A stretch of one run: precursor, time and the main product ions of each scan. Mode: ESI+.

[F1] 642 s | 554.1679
> 191.0009 5942
> 207.0305 6636
> 209.0079 4539
> 209.0357 2507
> 210.0106 1584
> 223.0660 8315
> 225.0470 9111
> 226.0419 2986
> 227.0403 1666
> 249.0039 1584
> 266.9977 3516
> 267.9999 2311
> 268.9922 1964
> 281.0512 4622
> 285.0079 5659
> 286.0424 1633
> 299.0585 4736
> 300.0658 2590
> 313.0795 1584
> 355.0721 10000
> 356.0706 3862
> 371.1029 1947

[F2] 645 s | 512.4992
> 228.2358 220
> 255.2273 284
> 256.2629 10000
> 257.2673 958
> 274.2735 839
> 283.2639 7095
> 284.2732 1243
> 318.7881 446
> 408.7870 206
> 512.5023 5088

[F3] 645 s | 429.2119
> 162.0001 2923
> 167.1084 10000
> 171.0183 2754
> 173.0029 2529
> 185.1184 3707
> 189.0144 3483
> 190.0195 2529
> 192.9126 3372
> 199.0767 2979
> 217.8856 2585
> 275.9280 3426
> 301.1364 5787
> 304.1149 3204
> 311.2995 5283
> 312.2948 3483
> 315.1140 4946
> 316.1143 3316
> 320.9186 2642
> 347.2036 2585
> 427.2417 5620
> 427.2703 4496
> 427.3324 5450

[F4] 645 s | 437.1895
> 149.0252 1248
> 157.9819 1473
> 159.9671 4263
> 169.9969 1871
> 171.0045 2478
> 171.0440 1230
> 173.9801 2703
> 174.9948 2651
> 180.0246 1230
> 184.0136 1351
> 187.0301 1473
> 188.0143 3779
> 189.0038 1230
> 189.0154 1490
> 191.0004 1716
> 191.0253 1265
> 202.0253 3501
> 224.1319 2391
> 313.1557 1230
> 331.1661 1438
> 351.1946 1473
> 437.1933 10000

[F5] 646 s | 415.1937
> 155.0108 1169
> 168.9975 1349
> 183.9988 1349
> 185.0387 1146
> 187.0137 1236
> 188.0391 989
> 191.0560 1124
> 200.0358 1056
> 204.0915 1550
> 205.0144 989
> 218.0533 1034
> 228.9386 1011
> 233.9588 1011
> 235.1046 1236
> 283.2651 1281
> 301.0680 1663
> 310.9209 1011
> 313.1082 1056
> 372.1808 1686
> 374.1835 1663
> 382.1234 1146
> 413.3207 10000

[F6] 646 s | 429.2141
> 152.9065 2884
> 167.1083 3413
> 168.1095 3118
> 170.9999 3413
> 182.0243 3060
> 185.0135 4177
> 189.0236 7824
> 205.0991 3413
> 224.1303 3471
> 254.0752 3530
> 300.9898 3001
> 311.2926 10000
> 311.3292 3471
> 315.1178 6884
> 315.1552 3530
> 319.0639 3883
> 346.1573 3177
> 367.0263 3060
> 371.1950 3294
> 393.4405 3413
> 427.2481 5472
> 427.3556 3590

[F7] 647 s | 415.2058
> 145.0018 853
> 157.9827 1042
> 170.0073 822
> 171.0200 932
> 172.0228 790
> 174.0130 900
> 184.0254 1201
> 185.0496 980
> 186.0333 1090
> 188.0350 1500
> 192.0966 884
> 198.0457 995
> 202.0278 1027
> 245.1636 1106
> 249.0347 822
> 265.8568 1090
> 271.9892 790
> 306.0702 837
> 331.2040 884
> 338.2074 900
> 372.1779 822
> 413.3266 10000

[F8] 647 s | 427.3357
> 146.9952 2374
> 162.9827 2024
> 167.1038 8484
> 169.0182 3621
> 170.0093 4749
> 171.0014 2336
> 173.0165 3426
> 177.1001 2919
> 184.0229 2724
> 189.0130 10000
> 190.0165 2529
> 190.9844 2258
> 195.0355 2919
> 226.1113 2336
> 281.8633 2103
> 301.1487 3192
> 302.1280 2569
> 311.2958 7434
> 314.1859 2258
> 315.1148 6461
> 316.1167 2529
> 367.0887 2258

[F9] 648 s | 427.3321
> 155.0925 614
> 158.0086 1029
> 160.0038 434
> 167.1099 680
> 170.0361 453
> 174.0004 746
> 178.0731 500
> 187.0522 576
> 189.0181 1766
> 192.0144 463
> 193.0832 529
> 235.0048 472
> 235.8897 491
> 274.0919 463
> 283.9435 482
> 301.1387 519
> 301.1907 585
> 311.2975 1445
> 315.1214 991
> 425.2144 519
> 425.2863 463
> 427.3373 10000

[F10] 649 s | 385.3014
> 172.1130 5482
> 180.9418 4660
> 183.1053 4247
> 184.0271 5685
> 184.0690 5482
> 188.0156 5274
> 204.1061 5071
> 207.0720 4934
> 230.0257 4729
> 294.3144 6648
> 311.8654 4729
> 324.3238 10000
> 358.2539 5000

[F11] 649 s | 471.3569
> 145.9836 928
> 156.0076 727
> 170.0131 1086
> 172.1164 10000
> 173.1176 1532
> 173.8850 526
> 183.0390 1156
> 186.0244 648
> 200.0369 552
> 201.0490 552
> 216.0335 569
> 288.9413 622
> 314.2186 526
> 337.2037 911
> 338.1883 587
> 372.2880 534
> 378.8614 919

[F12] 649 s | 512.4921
> 177.9957 215
> 195.1244 241
> 228.2306 2791
> 229.2382 471
> 255.2439 233
> 256.2639 10000
> 257.2663 1653
> 274.2747 1583
> 275.2769 337
> 277.2125 215
> 283.1206 248
> 283.2619 9019
> 284.2656 2732
> 311.2913 1691
> 318.7939 701
> 379.7809 323
> 406.7913 222
> 408.7859 415
> 503.7032 219

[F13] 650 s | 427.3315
> 156.0026 6991
> 162.0022 3217
> 166.0959 3707
> 167.1049 5103
> 184.0219 3495
> 186.0430 4546
> 189.0180 3076
> 199.0054 3146
> 216.0831 3917
> 226.0744 3076
> 240.0661 3286
> 253.0710 3495
> 255.2493 3076
> 289.9192 4127
> 301.1377 7902
> 301.2159 3356
> 311.2972 10000
> 315.1114 4266
> 315.1458 3356
> 371.3217 3427
> 386.2412 4195
> 390.3785 3637

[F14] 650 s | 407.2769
> 149.0248 407
> 149.0432 379
> 150.0883 322
> 152.9964 293
> 163.0155 558
> 163.9911 286
> 165.0180 10000
> 166.0226 1609
> 167.0139 357
> 175.1135 329
> 192.1257 293
> 207.9935 415
> 230.8419 300
> 254.1035 329
> 257.0547 300
> 264.8240 350
> 268.1251 307
> 293.1328 329
> 320.1695 343
> 364.2593 322
> 402.1142 336
> 405.2572 3953

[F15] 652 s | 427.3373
> 154.9950 963
> 161.9946 693
> 164.9985 909
> 167.1042 1980
> 167.1400 985
> 171.0090 1039
> 177.0073 963
> 184.0252 866
> 185.0182 801
> 185.1161 985
> 187.0230 757
> 188.0300 736
> 189.0233 2133
> 190.0225 1006
> 198.0477 704
> 200.0056 844
> 203.1309 1125
> 301.1313 2771
> 311.2978 3096
> 315.1216 2510
> 425.3244 779
> 427.3414 10000

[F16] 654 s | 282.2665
> 149.1343 10000
> 154.1568 2500
> 158.1534 5771
> 161.0664 2500
> 163.1483 4712
> 164.1541 2356
> 184.0634 2739
> 184.2043 3606
> 190.8757 4136
> 190.9063 2595
> 192.8687 4568
> 203.8653 3269
> 208.8866 4951
> 210.1239 3269
> 210.8849 4136
> 211.1245 2307
> 220.8719 2788
> 230.8703 2644
> 240.2647 9663
> 241.2732 6250
> 242.2436 2549
> 274.9661 2356

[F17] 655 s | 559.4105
> 147.9917 429
> 170.9039 590
> 185.8756 429
> 247.8254 554
> 282.2742 456
> 282.3401 563
> 288.9151 518
> 290.2231 429
> 293.9749 563
> 298.8530 438
> 304.9920 536
> 327.9801 527
> 353.0226 527
> 355.1319 509
> 361.0645 429
> 387.0395 474
> 400.0404 518
> 412.1059 465
> 424.7044 429
> 553.8049 456
> 557.4234 492
> 559.4134 10000

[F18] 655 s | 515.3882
> 144.8675 466
> 178.0077 522
> 189.8856 559
> 190.8698 845
> 218.8634 621
> 256.2634 2976
> 257.2708 2578
> 258.2637 509
> 275.2678 491
> 283.2622 2460
> 284.2624 2715
> 284.2981 1248
> 286.8102 584
> 311.2937 553
> 363.7906 888
> 444.8122 460
> 512.5204 584
> 513.3306 584
> 513.3877 578
> 513.5031 2299
> 513.5693 602
> 515.3937 10000

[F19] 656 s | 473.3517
> 172.1155 10000
> 173.1219 796
> 174.1099 1038
> 189.0497 515
> 200.0386 668
> 220.0052 668
> 471.0976 668
> 471.3625 9340
> 471.4174 3444

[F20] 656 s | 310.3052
> 146.9771 1794
> 147.0767 2269
> 147.1162 1425
> 151.1469 1108
> 155.9413 1372
> 155.9897 1135
> 158.9726 1399
> 161.0968 10000
> 161.1303 2666
> 162.0993 3508
> 164.8719 1504
> 168.8692 1320
> 170.1694 1320
> 173.8686 1082
> 177.8612 1425
> 204.9516 1293
> 212.0038 1108
> 212.8775 1161
> 250.1035 1636
> 270.2701 3562
> 270.2994 1715
> 271.2852 1161

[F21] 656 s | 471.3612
> 148.0260 415
> 150.9562 389
> 172.1147 6562
> 173.1156 752
> 174.9946 372
> 183.1001 467
> 190.8664 631
> 199.0285 458
> 202.9092 372
> 220.8308 432
> 267.9273 406
> 268.0512 398
> 268.1201 527
> 304.9797 372
> 334.3081 501
> 345.0263 372
> 351.2990 450
> 389.2181 648
> 398.2823 424
> 469.3485 925
> 469.3817 631
> 471.3604 10000

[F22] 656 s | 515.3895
> 149.0609 813
> 155.1120 987
> 156.8811 842
> 172.8633 842
> 192.0263 769
> 218.8145 784
> 228.2312 1292
> 256.2625 3542
> 257.2639 4863
> 274.2740 1553
> 283.2583 2482
> 284.2654 2294
> 285.2704 798
> 311.2852 1365
> 318.7911 1582
> 328.8520 784
> 339.8701 929
> 426.7913 944
> 513.3413 1074
> 513.5101 2148
> 513.6233 813
> 515.3945 10000

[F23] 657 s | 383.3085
> 146.9860 8536
> 148.9578 5507
> 152.9815 7190
> 157.0832 5280
> 162.0086 4944
> 178.9219 4720
> 183.9951 5507
> 185.0173 7078
> 200.0015 4720
> 201.9386 10000
> 207.0046 5620
> 211.0733 5393
> 213.9768 6068
> 247.0620 7302
> 266.9986 5280
> 323.2312 5393
> 324.3440 5956
> 327.7917 5056
> 350.2884 4720
> 351.2017 4832
> 354.2117 5168
> 367.2200 6629

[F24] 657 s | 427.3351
> 149.0915 500
> 153.0008 473
> 153.0234 704
> 158.9967 704
> 167.1032 482
> 174.0391 751
> 178.9828 510
> 182.0308 547
> 184.0314 602
> 185.1168 742
> 189.0131 806
> 189.0316 649
> 190.0254 778
> 198.0439 630
> 209.0836 575
> 237.1124 640
> 272.9630 528
> 301.1603 565
> 311.2988 1399
> 315.1165 1501
> 365.1224 519
> 427.3411 10000

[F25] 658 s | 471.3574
> 144.9930 1122
> 145.1047 494
> 151.0638 474
> 154.0805 453
> 170.0249 566
> 172.1153 6416
> 173.1306 464
> 181.0462 464
> 185.9923 1030
> 190.8858 536
> 202.8900 556
> 229.0647 638
> 240.8975 494
> 266.1479 464
> 283.9823 556
> 288.0388 484
> 352.9002 525
> 354.2058 597
> 434.8319 546
> 469.3368 1154
> 469.3828 886
> 471.3641 10000

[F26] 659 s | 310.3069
> 148.1164 929
> 149.1359 3044
> 152.1410 929
> 153.1234 948
> 160.0943 988
> 161.0979 10000
> 162.1014 1146
> 163.1490 1501
> 163.9646 1028
> 170.1581 929
> 170.2064 969
> 181.1717 1127
> 207.8757 969
> 215.1856 1028
> 226.2550 1067
> 229.0354 1146
> 230.9204 948
> 239.0876 1146
> 266.2946 929
> 270.2802 2471
> 293.2085 1047
> 297.8055 1028

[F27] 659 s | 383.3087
> 155.0100 5464
> 161.1005 4883
> 164.9583 6513
> 172.1111 6280
> 176.9808 10000
> 183.0390 5230
> 184.0551 8257
> 185.0033 5580
> 191.0241 5117
> 196.9442 5000
> 198.0211 6624
> 210.8942 5000
> 211.0667 6513
> 211.9684 5230
> 226.0660 5813
> 237.0907 5464
> 253.0004 5813
> 311.0972 6513
> 322.3151 5813
> 324.3300 6163
> 325.3320 4883
> 366.7462 5580

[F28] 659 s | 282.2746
> 149.1364 3311
> 154.1613 3098
> 156.1446 5352
> 156.1893 6479
> 157.0524 2957
> 168.1788 5283
> 172.0063 4084
> 172.9899 3169
> 177.1643 9014
> 180.1822 3381
> 181.0231 3311
> 183.8899 3450
> 186.2026 5283
> 189.8826 3240
> 192.1897 3240
> 207.8871 3169
> 208.8728 5493
> 230.8732 5425
> 235.8876 3027
> 240.2666 10000
> 243.2615 3662
> 264.2754 2957

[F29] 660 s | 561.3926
> 265.2498 983
> 282.2847 1207
> 284.2938 552
> 542.2670 621
> 559.3989 1500
> 559.4451 1190
> 559.4985 1250
> 559.5428 664
> 561.3940 10000

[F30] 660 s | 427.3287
> 167.1071 6577
> 167.1407 2193
> 171.0075 2094
> 172.0027 2326
> 174.1019 2160
> 183.0372 2160
> 184.0307 4252
> 185.0239 2359
> 187.0257 2591
> 188.0155 2193
> 189.0177 6544
> 198.0163 3224
> 201.9401 3322
> 203.1364 2790
> 237.0982 2459
> 301.1393 5115
> 301.1744 2524
> 309.2990 3056
> 311.2978 9338
> 315.1205 10000
> 324.3254 2293
> 425.2924 3821

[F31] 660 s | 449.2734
> 148.9812 7875
> 165.0014 6873
> 170.1135 7247
> 175.9867 6372
> 181.9709 6372
> 189.0253 6250
> 211.1123 6999
> 213.0328 6625
> 217.0335 7500
> 220.9640 7374
> 231.9714 6873
> 244.1216 6625
> 244.8702 6372
> 263.2030 7500
> 281.8059 7247
> 325.2680 6625
> 337.1868 10000
> 337.2366 6999
> 338.0867 7500
> 367.0768 7748
> 386.7392 7997
> 393.9608 7374

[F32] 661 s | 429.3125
> 156.9940 993
> 160.0087 915
> 161.0675 1020
> 167.1055 902
> 183.9961 942
> 185.1133 1164
> 189.0210 1726
> 190.0162 1099
> 203.1418 1111
> 264.8025 810
> 265.0708 850
> 301.1490 1869
> 309.2775 850
> 311.2946 10000
> 312.2901 3777
> 312.3147 1660
> 315.1225 2236
> 341.1493 902
> 363.1703 915
> 400.7728 837
> 409.4514 824
> 427.3434 2863

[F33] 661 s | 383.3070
> 148.9968 1379
> 154.9806 1088
> 154.9987 1379
> 163.0209 1061
> 163.0536 1247
> 166.9762 2096
> 168.0154 1061
> 169.0550 1008
> 180.9444 1884
> 182.0547 1035
> 193.1272 1459
> 199.9715 1432
> 203.0898 1326
> 221.0762 1194
> 263.0348 1617
> 296.2593 1167
> 308.1454 1220
> 340.7602 1300
> 349.1827 1008
> 350.3678 1114
> 370.1947 1008
> 383.3110 10000

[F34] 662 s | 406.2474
> 149.0218 3413
> 161.0605 1807
> 177.0123 1546
> 178.0863 2389
> 180.0845 2531
> 181.0918 4457
> 181.1190 1265
> 183.0378 1145
> 193.1035 1165
> 194.1055 1727
> 196.1120 10000
> 240.9241 1185
> 278.0338 1265
> 281.1476 1345
> 293.1483 1345
> 337.8473 1205
> 342.1888 1185
> 342.8252 1566
> 367.1125 1225
> 390.2166 5301
> 391.2285 6446
> 404.2511 1345

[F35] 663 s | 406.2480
> 152.0603 119
> 153.0682 100
> 165.0714 208
> 166.0733 61
> 167.0859 98
> 177.0736 76
> 178.0785 371
> 179.0839 297
> 180.0797 656
> 181.0901 410
> 194.0977 170
> 195.1027 89
> 196.1128 1895
> 197.1143 359
> 211.1358 89
> 328.2126 55
> 390.2204 697
> 391.2268 453
> 392.2530 91
> 406.2528 10000

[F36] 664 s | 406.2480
> 152.0637 92
> 153.0753 54
> 165.0704 152
> 167.0820 90
> 178.0790 411
> 179.0856 282
> 180.0810 546
> 181.0866 426
> 182.0962 61
> 193.0883 50
> 194.0954 118
> 195.1051 129
> 196.1123 1821
> 197.1161 305
> 390.2223 751
> 391.2277 242
> 406.2529 10000

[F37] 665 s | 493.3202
> 159.8537 296
> 172.8620 514
> 190.8714 938
> 222.9053 405
> 229.1105 265
> 261.7952 257
> 273.7851 362
> 274.8255 292
> 305.3091 261
> 307.1679 296
> 316.8076 354
> 318.7957 1740
> 334.8067 323
> 336.7988 1051
> 361.8059 490
> 363.7908 638
> 381.7819 292
> 408.7943 553
> 412.4048 296
> 426.8217 284
> 428.8017 253
> 493.3140 10000

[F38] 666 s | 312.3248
> 145.0981 1073
> 149.1401 2292
> 151.0673 1244
> 156.1373 1268
> 159.0753 1122
> 161.0974 10000
> 162.1012 2927
> 165.1246 1097
> 172.9862 1342
> 182.8846 1512
> 190.0696 1561
> 203.1125 1366
> 206.9116 1146
> 212.8478 1171
> 213.2553 1342
> 217.0022 1122
> 217.0753 1122
> 237.1421 1122
> 254.1472 1268
> 268.3022 1708
> 270.2690 2878
> 271.2873 1488

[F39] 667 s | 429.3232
> 164.0093 267
> 164.9913 214
> 167.0331 231
> 167.1054 422
> 173.0171 197
> 178.9857 231
> 187.1133 183
> 188.0202 397
> 189.0103 391
> 190.0280 194
> 203.1332 422
> 211.9405 282
> 301.1543 270
> 309.2808 211
> 311.2924 1157
> 312.2911 394
> 315.1206 509
> 317.1412 225
> 427.2347 267
> 427.3422 307
> 427.3949 183
> 429.3169 10000

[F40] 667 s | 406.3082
> 149.0224 461
> 152.0628 723
> 153.0711 753
> 164.0722 587
> 165.0725 1672
> 167.0815 820
> 168.0852 375
> 171.0621 365
> 178.0778 3539
> 179.0847 1874
> 180.0822 4907
> 181.0880 2877
> 193.1021 484
> 194.1009 1784
> 195.1055 723
> 196.1116 10000
> 197.1152 1453
> 211.1312 421
> 293.1303 431
> 390.2253 1725
> 391.2229 899
> 392.2322 547

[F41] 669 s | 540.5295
> 185.0404 258
> 255.2335 219
> 256.2135 249
> 256.2647 10000
> 257.2662 1445
> 274.2714 946
> 274.2993 267
> 283.2643 3772
> 284.2945 4507
> 285.2918 1566
> 302.3302 546
> 306.8319 206
> 311.2938 6675
> 312.2928 1221
> 338.2087 245
> 341.3662 228
> 354.4171 249
> 538.3376 1024
> 538.3782 378
> 540.5331 7217

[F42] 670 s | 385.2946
> 148.9627 773
> 155.0283 523
> 156.8926 569
> 158.9925 500
> 172.1146 706
> 184.0217 603
> 185.0604 523
> 186.0225 728
> 201.9489 512
> 205.0388 546
> 208.0774 603
> 219.9081 648
> 230.0301 569
> 233.0201 671
> 306.2317 523
> 324.3265 887
> 326.3018 626
> 338.2166 512
> 360.7594 626
> 375.7036 512
> 383.3098 2321
> 385.2907 10000

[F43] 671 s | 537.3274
> 162.8749 287
> 172.8642 308
> 190.8707 312
> 208.8818 241
> 217.8063 235
> 246.8096 218
> 256.2631 10000
> 257.2635 470
> 257.2896 204
> 274.2742 811
> 283.2645 3354
> 284.2945 4231
> 311.2932 7974
> 312.3013 399
> 318.7980 528
> 319.8025 229
> 363.7916 603
> 381.7987 212
> 408.7904 349
> 426.7921 247

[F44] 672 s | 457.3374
> 156.0029 8558
> 171.0311 6509
> 172.1165 9279
> 172.1933 6265
> 184.0182 6989
> 187.1537 6749
> 193.8936 6265
> 197.0525 6145
> 252.8640 5904
> 315.1183 10000
> 315.1743 5904
> 321.8210 6145
> 337.4189 6025
> 366.8354 6145
> 378.7439 6869
> 389.3233 6989
> 397.1651 6509
> 455.2080 6989

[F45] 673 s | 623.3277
> 147.0779 1489
> 155.9607 1439
> 161.0958 2927
> 162.1024 3101
> 170.1169 1340
> 176.9885 1439
> 185.9655 1389
> 199.0358 2208
> 277.2543 1340
> 282.0576 1365
> 285.2269 1290
> 292.1073 3003
> 301.2601 1588
> 304.3695 1365
> 312.3041 1564
> 317.1568 6201
> 329.1999 1514
> 341.2997 1886
> 467.2335 2979
> 565.0248 1389
> 621.4207 1464
> 623.3347 10000

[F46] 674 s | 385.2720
> 146.9445 3292
> 152.0040 2873
> 156.1342 3173
> 157.0901 2873
> 160.0122 3412
> 166.0251 3233
> 167.0843 3653
> 172.0093 2994
> 176.0132 3412
> 200.1047 3173
> 201.9417 10000
> 211.9392 5328
> 215.9749 2994
> 229.0735 3472
> 304.0729 2994
> 307.1696 3590
> 324.3271 7362
> 324.9140 3590
> 325.3692 3173
> 359.9875 3890
> 383.3232 4909

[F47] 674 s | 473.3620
> 153.0036 355
> 159.0011 421
> 172.1157 10000
> 173.1217 1222
> 196.1009 373
> 209.0845 536
> 233.1916 361
> 307.1062 415
> 471.1138 373
> 471.2746 427
> 471.3622 1162

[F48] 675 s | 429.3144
> 149.0114 154
> 152.9968 142
> 158.0119 266
> 159.0038 179
> 163.0270 135
> 167.1057 345
> 168.1062 195
> 171.9951 207
> 172.1165 138
> 179.0623 138
> 189.0083 248
> 249.9409 138
> 254.9883 154
> 301.1474 404
> 309.2800 186
> 311.2932 1940
> 312.3167 184
> 315.1274 230
> 388.1531 140
> 427.2348 145
> 427.3294 558
> 429.3173 10000

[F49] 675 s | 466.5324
> 152.9722 601
> 154.9652 601
> 172.0238 736
> 183.0706 724
> 188.0145 577
> 195.0127 822
> 196.0585 847
> 205.0128 1362
> 213.0506 663
> 220.0346 822
> 224.1419 589
> 249.0517 613
> 261.1200 773
> 266.0543 613
> 293.1490 675
> 293.3422 675
> 343.8501 920
> 367.2298 589
> 423.2944 650
> 446.3169 601
> 464.3019 859
> 466.5361 10000

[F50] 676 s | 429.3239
> 145.9674 1652
> 164.0039 1450
> 172.0282 1363
> 173.0085 1856
> 175.0027 1450
> 182.0238 1420
> 189.0180 1624
> 198.0103 1537
> 200.0558 1420
> 221.2164 1333
> 269.9859 1450
> 283.1342 1420
> 302.1379 1537
> 309.2616 1682
> 311.2920 10000
> 312.2964 2319
> 351.0629 1798
> 355.2266 1392
> 427.2543 1913
> 427.3051 2232
> 427.3319 3131
> 427.3628 1739

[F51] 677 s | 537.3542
> 144.8701 720
> 172.8714 1230
> 184.8832 744
> 190.8815 732
> 217.8017 786
> 246.8129 1026
> 256.2634 10000
> 282.2881 684
> 283.2649 1969
> 284.2918 3145
> 291.8003 582
> 311.2930 8804
> 312.2954 618
> 318.7899 2586
> 319.7923 588
> 363.7837 2802
> 381.7903 840
> 395.8114 642
> 397.7879 1044
> 408.7845 2305
> 408.8299 1080
> 426.7949 1933

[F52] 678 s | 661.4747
> 150.9737 6748
> 155.9968 6500
> 162.0139 6874
> 162.9107 6126
> 173.9704 6126
> 188.0362 6374
> 196.9934 6248
> 245.9647 6248
> 278.2410 6374
> 309.2715 9500
> 311.3035 10000
> 311.3340 6748
> 335.2352 6874
> 346.9105 6500
> 393.9669 6000
> 521.4598 6748
> 525.3440 6248
> 527.0600 6874
> 546.4739 6126
> 659.4648 7248

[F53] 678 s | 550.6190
> 148.9558 192
> 184.1054 186
> 186.0110 226
> 215.0119 199
> 229.9008 182
> 252.1641 213
> 278.9202 196
> 282.2722 307
> 283.0686 186
> 320.2630 229
> 377.8960 182
> 391.2794 189
> 536.3570 186
> 550.6266 10000

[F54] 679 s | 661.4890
> 144.9987 970
> 159.0152 1016
> 163.0185 1293
> 175.1400 1848
> 197.0791 924
> 277.2188 1293
> 293.9875 1316
> 303.0663 1016
> 333.2957 1178
> 338.3112 1063
> 350.2680 1201
> 357.3257 993
> 375.0135 1178
> 437.1823 924
> 440.8215 970
> 446.9991 1085
> 452.7902 1178
> 465.8049 1039
> 479.7573 993
> 516.4753 947
> 602.9339 993
> 661.4832 10000

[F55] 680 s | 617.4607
> 145.1121 491
> 170.1216 518
> 174.1272 454
> 175.0096 426
> 179.0907 472
> 189.0222 435
> 231.1741 472
> 248.0895 546
> 281.0826 528
> 311.8247 472
> 319.2354 695
> 335.1254 500
> 361.1226 472
> 422.2281 472
> 438.3078 435
> 596.3644 444
> 615.3351 500
> 615.4390 639
> 615.4777 741
> 615.5170 593
> 615.5690 593
> 617.4674 10000

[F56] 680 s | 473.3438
> 148.0853 273
> 152.9859 267
> 154.9850 311
> 157.9912 305
> 172.1171 10000
> 173.1190 1331
> 174.1099 551
> 183.9961 311
> 187.8795 278
> 191.9492 354
> 208.0731 284
> 238.8644 256
> 268.0423 371
> 286.0225 245
> 289.0049 245
> 300.0440 392
> 318.0170 267
> 318.2740 338
> 360.7936 284
> 441.2552 289
> 471.3586 1140
> 473.3421 9302

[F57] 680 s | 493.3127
> 168.8670 258
> 172.8586 425
> 172.8824 376
> 180.8862 586
> 184.9657 274
> 190.8674 285
> 205.9070 269
> 206.9711 269
> 215.8007 263
> 241.2135 339
> 290.8832 274
> 318.8028 489
> 320.3868 280
> 320.7951 258
> 323.8259 290
> 334.8110 263
> 363.7803 425
> 426.7878 312
> 427.8147 366
> 450.3503 285
> 461.1360 280
> 493.3166 10000

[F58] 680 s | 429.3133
> 150.9800 146
> 161.9906 146
> 167.1027 314
> 170.0290 182
> 171.0186 167
> 183.0308 152
> 185.1208 194
> 187.0085 188
> 188.2149 164
> 189.0178 308
> 199.0083 185
> 209.9391 176
> 222.1603 155
> 283.0109 161
> 301.1445 242
> 311.2931 1844
> 312.3058 380
> 315.1175 353
> 315.1478 164
> 368.9485 152
> 409.1088 188
> 429.3171 10000

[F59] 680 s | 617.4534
> 159.9939 3671
> 173.1158 3945
> 191.1105 7154
> 200.8789 4589
> 233.1923 4772
> 239.0161 4403
> 244.9286 3854
> 261.9703 3854
> 277.2199 5139
> 318.2392 10000
> 320.2548 6332
> 330.8605 3854
> 339.7636 3671
> 366.1667 3854
> 373.0903 4312
> 424.9256 7614
> 432.0092 3671
> 439.3281 3762
> 512.1711 4861
> 531.3167 4495
> 615.3188 5228
> 615.3672 4678

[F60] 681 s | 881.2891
> 172.1158 2192
> 173.1187 200
> 286.0304 346
> 471.1043 10000
> 472.1082 2903
> 473.1022 7280
> 474.1055 1302
> 475.1018 1151

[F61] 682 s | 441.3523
> 147.0201 266
> 155.9962 305
> 172.0170 276
> 184.0231 334
> 198.0300 262
> 238.0812 417
> 247.0687 368
> 248.2552 281
> 255.0072 281
> 261.0406 344
> 271.9790 378
> 285.0646 513
> 441.3573 10000

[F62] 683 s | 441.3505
> 167.0281 431
> 167.1041 477
> 172.0293 459
> 172.0930 376
> 173.0934 660
> 173.9980 587
> 180.0231 440
> 186.0158 431
> 199.1011 459
> 200.1573 404
> 207.0508 459
> 226.9430 404
> 236.0773 422
> 264.1052 532
> 268.0773 440
> 288.0758 404
> 292.2191 422
> 293.0072 422
> 317.7693 413
> 339.1483 514
> 439.1816 477
> 441.3534 10000

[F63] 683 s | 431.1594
> 151.9392 229
> 160.0079 218
> 163.0237 399
> 169.9787 235
> 186.0197 289
> 209.9369 262
> 210.0013 388
> 213.1742 306
> 217.0231 257
> 235.8947 273
> 261.1370 289
> 281.0785 278
> 285.0356 257
> 291.0939 322
> 311.2940 2140
> 311.3432 278
> 312.2979 235
> 314.0588 240
> 373.2471 333
> 379.6585 262
> 422.2043 284
> 429.3190 10000

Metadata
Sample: run type: blank
Project: 20200311 Pseudomonas psychrophila sp JB418 MS2
